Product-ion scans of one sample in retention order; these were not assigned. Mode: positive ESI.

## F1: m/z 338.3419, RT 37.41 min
w, below 8%: 121.118 / 123.063 / 142.010 / 151.113 / 205.194 / 219.205 / 268.279 / 275.221 / 278.287 / 280.163 / 282.315 / 293.711 / 296.339 / 304.146 / 322.083 | m, 8-33%: 212.117 / 226.156 / 247.253 / 279.102 / 292.272 / 293.097 / 302.290 | s, above 33% of base peak: 303.273 / 320.357 / 321.307

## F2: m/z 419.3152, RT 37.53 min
w, below 8%: 71.097 / 113.123 / 141.137 / 401.307 | m, 8-33%: 148.965 / 261.060 / 289.134 / 293.142 | s, above 33% of base peak: 127.036 / 275.077

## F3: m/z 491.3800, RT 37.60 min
w, below 8%: 194.990 / 270.231 / 275.096 / 303.152 / 329.175 / 341.190 / 343.281 / 360.282 / 361.259 / 377.455 / 392.361 / 402.157 / 410.144 / 437.431 / 445.347 / 455.504 / 475.170 / 483.525 | m, 8-33%: 404.030 / 415.356 / 417.353 / 431.417 / 446.314 / 474.275 / 482.908 | s, above 33% of base peak: 403.031 / 433.224 / 473.299

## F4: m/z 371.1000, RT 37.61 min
w, below 8%: 266.999 / 268.950 / 353.044 | m, 8-33%: 116.968 / 285.010 / 310.997 / 329.007 / 355.070 | s, above 33% of base peak: 195.036

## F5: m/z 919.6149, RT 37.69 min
m, 8-33%: 329.057 / 407.344 / 519.516 / 585.702 / 605.410 / 614.310 / 635.159 / 698.333 / 779.638 / 787.461 / 789.662 / 805.641 / 808.620 / 831.234 / 856.779 / 861.528 / 871.864 / 876.390 / 887.321 / 902.917 | s, above 33% of base peak: 734.807 / 770.518 / 832.569 / 845.401 / 858.057 / 859.919 / 901.740 / 919.626

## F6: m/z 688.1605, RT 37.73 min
w, below 8%: 371.048 / 431.047 / 637.098 / 670.746 | m, 8-33%: 505.175 | s, above 33% of base peak: 653.165

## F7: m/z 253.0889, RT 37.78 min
w, below 8%: 125.111 / 127.026 / 137.109 / 143.112 / 147.125 / 151.186 / 153.063 / 165.025 / 175.065 / 183.185 / 196.030 / 218.021 / 236.145 | m, 8-33%: 111.119 / 169.006 / 176.944 / 193.160 / 197.132 / 207.217 / 217.169 / 225.158 | s, above 33% of base peak: 195.021 / 210.968 / 235.237

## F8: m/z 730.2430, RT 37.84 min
w, below 8%: 207.014 / 367.388 / 383.247 / 588.714 / 649.494 / 653.166 / 665.884 / 713.754 | m, 8-33%: 223.060 / 281.110 / 297.093 / 341.110 / 519.170 / 545.433 / 632.438 / 670.251 / 671.572 / 685.340 / 686.481 / 711.746 / 712.645 | s, above 33% of base peak: 184.117 / 355.136 / 371.176 / 429.103 / 445.107 / 589.552 / 667.208

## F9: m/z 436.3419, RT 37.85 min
w, below 8%: 91.115 / 144.030 / 176.131 / 194.892 / 348.937 / 401.909 / 418.214 | m, 8-33%: 149.023 / 210.950 | s, above 33% of base peak: 98.984 / 100.112

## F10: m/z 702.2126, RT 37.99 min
m, 8-33%: 185.079 / 267.165 / 355.189 / 431.241 / 445.202 / 486.399 / 491.299 / 503.349 / 517.339 / 530.448 / 562.694 / 570.396 / 639.411 / 643.944 / 644.675 / 657.258 / 658.442 / 667.510 / 683.623 | s, above 33% of base peak: 184.051 / 364.393 / 429.065 / 561.556 / 604.467 / 642.039 / 666.571 / 684.525 / 685.478

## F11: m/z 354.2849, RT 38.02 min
w, below 8%: 267.027 / 309.229 | m, 8-33%: 336.331 | s, above 33% of base peak: 103.053 / 175.076 / 337.226

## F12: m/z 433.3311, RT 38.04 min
w, below 8%: 167.044 / 287.726 / 322.921 | m, 8-33%: 99.073 / 148.990 / 320.929 | s, above 33% of base peak: 85.109 / 127.044 / 141.065 / 275.077 / 289.080 / 293.125 / 307.157

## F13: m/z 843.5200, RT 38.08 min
w, below 8%: 176.992 / 425.265 / 441.237 / 507.247 | m, 8-33%: 184.073 / 195.003 / 361.272 / 487.222 | s, above 33% of base peak: 120.966 / 339.289 / 385.274 / 407.255 / 459.248 / 505.232

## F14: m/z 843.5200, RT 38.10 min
w, below 8%: 407.265 / 507.355 / 658.703 | m, 8-33%: 825.618 | s, above 33% of base peak: 459.276 / 505.275

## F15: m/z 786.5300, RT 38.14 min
w, below 8%: 350.211 / 475.251 / 476.203 / 643.723 / 644.640 / 700.441 / 723.686 / 726.494 / 727.614 / 741.494 / 769.601 | m, 8-33%: 568.454 / 627.594 | s, above 33% of base peak: 184.003 / 601.548 / 645.556 / 768.538

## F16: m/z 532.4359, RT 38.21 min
w, below 8%: 113.075 / 123.129 / 127.158 / 151.148 / 153.143 / 179.139 / 183.129 / 265.184 / 339.321 / 341.204 / 357.382 / 369.245 / 378.453 / 381.145 / 397.300 / 429.169 / 444.389 / 451.381 / 488.486 / 497.391 | m, 8-33%: 431.261 / 469.427 / 472.320 / 474.199 / 514.518 | s, above 33% of base peak: 433.324 / 487.390 / 515.429

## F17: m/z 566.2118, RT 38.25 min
m, 8-33%: 355.166 / 392.310 / 398.361 / 425.470 / 431.161 / 445.306 / 446.918 / 461.106 / 467.256 / 475.235 / 478.252 / 479.402 / 485.471 / 509.216 / 510.288 / 520.657 / 522.130 / 533.822 / 547.679 | s, above 33% of base peak: 371.106 / 372.075 / 429.029 / 503.424 / 506.438 / 508.270 / 521.448 / 548.379 / 549.491

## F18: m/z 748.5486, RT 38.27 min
w, below 8%: 364.219 / 385.430 / 496.361 / 563.623 / 605.767 / 607.598 / 650.627 | s, above 33% of base peak: 184.010 / 730.588

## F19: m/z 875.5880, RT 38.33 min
w, below 8%: 219.117 / 441.370 / 525.446 / 576.678 / 620.023 / 622.601 / 647.917 / 745.511 / 756.612 / 825.687 / 840.693 / 844.631 / 846.583 / 853.827 / 858.632 | m, 8-33%: 552.439 / 623.557 / 689.691 / 770.806 / 788.569 / 789.515 / 790.587 / 815.537 / 817.529 / 830.694 / 839.645 | s, above 33% of base peak: 690.751 / 857.610

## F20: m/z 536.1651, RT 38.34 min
w, below 8%: 147.066 / 225.043 / 239.095 | m, 8-33%: 167.055 / 221.084 / 223.063 / 326.965 / 341.018 / 344.976 / 359.029 | s, above 33% of base peak: 149.045 / 281.051 / 299.062 / 415.037

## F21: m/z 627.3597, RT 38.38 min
w, below 8%: 203.151 / 269.267 / 343.339 / 371.169 / 442.454 / 564.584 / 567.575 / 569.386 / 582.507 / 610.383 | m, 8-33%: 194.940 / 609.374 | s, above 33% of base peak: 341.281

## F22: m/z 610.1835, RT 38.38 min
w, below 8%: 167.055 / 266.999 / 344.977 / 418.996 | m, 8-33%: 149.045 / 221.084 / 239.095 / 281.051 / 285.010 / 299.062 / 400.985 / 415.037 | s, above 33% of base peak: 355.070

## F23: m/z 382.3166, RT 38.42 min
w, below 8%: 319.229 / 346.392 | m, 8-33%: 337.342 / 364.256 / 365.323 | s, above 33% of base peak: 103.033 / 175.044

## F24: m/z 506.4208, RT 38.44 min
w, below 8%: 123.063 / 141.185 / 283.094 / 284.009 / 302.090 / 303.246 / 307.263 / 313.240 / 348.359 / 402.021 / 408.347 / 409.221 / 417.964 / 419.295 / 420.709 / 427.291 / 448.453 / 449.390 / 462.345 / 487.760 / 498.335 | m, 8-33%: 155.136 / 281.984 / 443.260 / 488.418 / 489.398 / 490.118 | s, above 33% of base peak: 461.312

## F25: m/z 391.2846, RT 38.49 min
w, below 8%: 373.305 | m, 8-33%: 166.959 / 261.152 | s, above 33% of base peak: 113.085 / 148.960 / 279.072

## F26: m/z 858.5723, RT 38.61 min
w, below 8%: 113.083 / 119.085 / 120.862 / 146.070 / 173.100 / 284.929 / 319.835 / 487.217 / 728.712 / 780.993 | m, 8-33%: 120.966 / 184.073 / 651.532 | s, above 33% of base peak: 207.998 / 673.516 / 771.490

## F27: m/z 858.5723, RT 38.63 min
w, below 8%: 207.954 / 655.565 / 672.516 / 760.537 / 770.474 / 822.561 | m, 8-33%: 651.613 / 840.613 | s, above 33% of base peak: 673.557 / 771.489

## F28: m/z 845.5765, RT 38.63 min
w, below 8%: 120.966 / 179.106 / 185.077 / 222.014 / 260.164 / 337.275 / 389.306 / 411.291 / 459.252 / 461.260 / 509.262 / 662.480 | m, 8-33%: 217.159 / 346.176 / 460.251 / 505.231 / 506.235 / 507.239 | s, above 33% of base peak: 184.073 / 219.174

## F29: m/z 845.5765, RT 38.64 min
w, below 8%: 457.278 / 460.291 / 505.324 / 565.230 / 782.499 / 786.592 / 845.565 | m, 8-33%: 217.142 / 346.171 / 506.310 / 507.353 / 509.252 / 576.348 / 660.716 / 688.382 / 827.627 | s, above 33% of base peak: 219.146 / 564.336 / 632.309

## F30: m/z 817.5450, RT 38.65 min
w, below 8%: 120.966 / 176.992 / 195.003 / 293.209 / 313.273 / 314.275 / 415.221 / 434.237 / 461.197 / 463.218 / 481.230 / 487.228 / 488.225 / 601.509 / 635.461 | m, 8-33%: 185.077 / 222.014 / 337.273 / 339.290 / 433.234 / 505.233 / 506.236 / 633.577 | s, above 33% of base peak: 184.073

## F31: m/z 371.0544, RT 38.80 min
w, below 8%: 146.969 / 371.055 | m, 8-33%: 128.955 / 194.938 / 241.068 / 259.108 / 294.958 / 311.055 / 353.027 / 355.062 | s, above 33% of base peak: 328.971

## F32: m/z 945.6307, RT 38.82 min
m, 8-33%: 219.051 / 302.953 / 362.268 / 524.340 / 564.957 / 599.609 / 625.324 / 633.441 / 681.696 / 685.697 / 714.575 / 725.552 / 742.589 / 749.619 / 781.474 / 791.395 / 798.729 / 815.723 / 843.586 / 886.733 / 887.720 / 900.621 / 928.666 | s, above 33% of base peak: 552.346 / 592.434 / 770.558 / 927.695 / 945.630

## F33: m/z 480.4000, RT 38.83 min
w, below 8%: 99.934 / 123.080 / 126.968 / 188.028 / 198.164 / 214.032 / 223.203 / 344.725 | m, 8-33%: 100.112 / 174.149 / 184.073 | s, above 33% of base peak: 480.403

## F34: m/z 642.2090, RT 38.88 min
w, below 8%: 149.045 / 221.084 / 225.043 / 266.999 / 371.101 / 429.091 | m, 8-33%: 223.064 / 281.051 / 285.010 / 299.062 / 341.018 / 359.029 | s, above 33% of base peak: 237.079 / 355.070

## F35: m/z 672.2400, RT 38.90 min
w, below 8%: 207.048 / 223.976 / 224.990 / 281.143 / 431.112 / 654.438 | m, 8-33%: 223.026 / 356.040 / 371.091 / 372.073 / 445.116 / 446.060 / 579.161 / 594.347 / 609.207 | s, above 33% of base peak: 355.044 / 357.028 / 373.062 / 447.066 / 595.155

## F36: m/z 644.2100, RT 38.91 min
w, below 8%: 222.986 / 224.984 / 356.014 / 445.054 / 446.070 / 579.102 | m, 8-33%: 355.032 / 357.002 / 371.064 / 372.067 / 373.060 / 447.087 / 609.181 | s, above 33% of base peak: 595.065

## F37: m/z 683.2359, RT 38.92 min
m, 8-33%: 195.064 / 264.302 / 387.299 / 463.341 / 477.333 / 498.511 / 502.565 / 503.594 / 511.357 / 541.779 / 553.599 / 595.190 / 601.681 / 602.969 / 609.399 / 623.495 / 625.619 / 629.076 / 650.656 | s, above 33% of base peak: 520.297 / 619.542 / 620.543 / 624.695 / 637.716 / 638.396 / 648.363 / 664.710 / 665.502

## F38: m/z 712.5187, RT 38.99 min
m, 8-33%: 211.076 / 265.168 / 301.306 / 302.288 / 319.236 / 399.127 / 419.358 / 420.424 / 450.314 / 457.199 / 466.389 / 491.176 / 509.427 / 578.263 / 614.356 / 618.634 / 624.578 / 634.481 / 635.492 / 649.455 / 656.602 / 695.413 | s, above 33% of base peak: 527.406 / 576.509 / 631.599 / 667.434 / 677.167 / 694.495

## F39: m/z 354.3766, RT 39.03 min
w, below 8%: 284.922 / 309.179 / 339.032 | m, 8-33%: 336.387 / 337.223 | s, above 33% of base peak: 103.042 / 175.064 / 266.966 / 354.381

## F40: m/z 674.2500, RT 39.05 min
w, below 8%: 222.979 / 223.982 / 224.986 / 433.142 / 446.107 / 656.518 | m, 8-33%: 355.034 / 356.037 / 358.005 / 359.003 / 371.015 / 372.068 / 374.054 / 375.058 / 447.074 / 448.093 / 449.089 / 581.084 / 596.326 / 611.152 | s, above 33% of base peak: 357.019 / 373.044 / 597.125

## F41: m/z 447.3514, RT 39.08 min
w, below 8%: 149.006 / 429.329 / 430.189 / 431.776 | m, 8-33%: 85.096 / 307.161 | s, above 33% of base peak: 141.028 / 289.127 / 431.070

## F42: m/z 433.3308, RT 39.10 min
w, below 8%: 320.957 / 322.865 | m, 8-33%: 85.122 / 99.068 / 148.942 / 293.085 / 307.133 | s, above 33% of base peak: 127.077 / 141.057 / 275.062 / 289.062

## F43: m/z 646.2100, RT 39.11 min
w, below 8%: 224.066 / 225.068 / 355.036 / 356.085 / 358.102 / 371.046 / 372.152 / 447.132 / 448.183 / 581.044 / 595.056 | m, 8-33%: 357.059 / 359.105 / 373.061 / 374.098 / 375.090 / 449.101 / 611.133 | s, above 33% of base peak: 597.037

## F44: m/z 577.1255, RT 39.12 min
w, below 8%: 121.060 / 195.033 / 255.298 / 295.225 / 341.178 / 371.211 / 383.103 / 391.458 / 416.021 / 427.416 / 445.296 / 479.535 / 502.444 / 503.286 / 515.140 / 516.456 / 531.301 | m, 8-33%: 239.187 / 265.251 / 489.140 / 519.544 / 558.559 / 560.374 | s, above 33% of base peak: 221.049 / 281.018 / 355.047 / 415.088 / 559.393

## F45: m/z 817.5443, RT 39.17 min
w, below 8%: 122.081 / 171.123 / 186.080 / 195.003 / 313.270 / 314.275 / 361.272 / 362.272 / 461.201 / 463.223 / 470.302 / 479.219 / 481.232 | m, 8-33%: 185.076 / 632.567 | s, above 33% of base peak: 184.073

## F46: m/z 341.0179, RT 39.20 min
w, below 8%: 97.133 / 111.147 / 113.067 / 121.103 / 136.083 / 173.145 / 181.113 / 197.090 / 238.272 / 247.311 / 295.223 / 297.200 / 306.277 | m, 8-33%: 123.146 / 248.267 / 265.267 / 267.164 / 283.045 / 285.186 / 296.121 / 299.261 / 305.209 / 322.281 / 324.287 | s, above 33% of base peak: 281.273 / 323.236 / 324.975 / 325.936

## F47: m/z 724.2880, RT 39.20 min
w, below 8%: 95.900 / 129.898 / 227.951 / 250.959 / 263.091 / 365.262 / 387.014 / 390.751 / 408.371 / 629.940 / 631.242 | m, 8-33%: 184.074 | s, above 33% of base peak: 100.112

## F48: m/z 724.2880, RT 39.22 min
m, 8-33%: 184.106 / 365.265 / 366.400 / 415.316 / 445.253 / 537.951 / 539.707 / 552.740 / 561.348 / 593.144 / 608.691 / 626.652 / 637.450 / 643.566 / 648.411 / 660.855 / 661.653 / 664.543 / 666.546 / 674.754 / 688.432 / 707.444 | s, above 33% of base peak: 361.383 / 364.340 / 583.419 / 679.540 / 705.616 / 706.678

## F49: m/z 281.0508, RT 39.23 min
w, below 8%: 123.089 / 139.054 / 141.171 / 149.159 / 151.054 / 153.122 / 163.202 / 165.126 / 171.039 / 181.181 / 193.154 / 199.112 / 211.145 / 225.208 / 237.235 / 239.110 | m, 8-33%: 207.239 / 221.199 / 223.131 / 235.215 / 245.250 / 253.208 | s, above 33% of base peak: 263.190

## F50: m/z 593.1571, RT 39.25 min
w, below 8%: 163.061 / 194.207 / 221.136 / 281.018 / 287.170 / 295.082 / 295.761 / 297.090 / 371.114 / 419.353 / 445.481 / 489.232 / 495.524 / 533.592 / 535.453 / 537.385 / 547.495 / 548.500 / 557.500 / 576.551 / 577.241 | m, 8-33%: 195.061 / 399.216 / 519.440 / 574.701 / 575.470 / 584.826 | s, above 33% of base peak: 355.045

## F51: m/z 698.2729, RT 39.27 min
w, below 8%: 318.348 | m, 8-33%: 206.984 / 295.178 / 307.144 / 347.128 / 369.097 / 420.368 / 480.402 / 504.893 / 533.324 / 563.479 / 599.476 / 603.445 / 611.307 / 624.397 / 635.418 / 638.821 / 639.523 / 640.665 / 653.590 / 654.826 / 662.604 / 681.320 | s, above 33% of base peak: 335.318 / 364.207 / 557.526 / 600.576 / 680.493

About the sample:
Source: Mus musculus
Acquired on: LTQ Orbitrap Velos
Material: lung
Method: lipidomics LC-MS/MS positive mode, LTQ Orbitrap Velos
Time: 7 days
Dataset: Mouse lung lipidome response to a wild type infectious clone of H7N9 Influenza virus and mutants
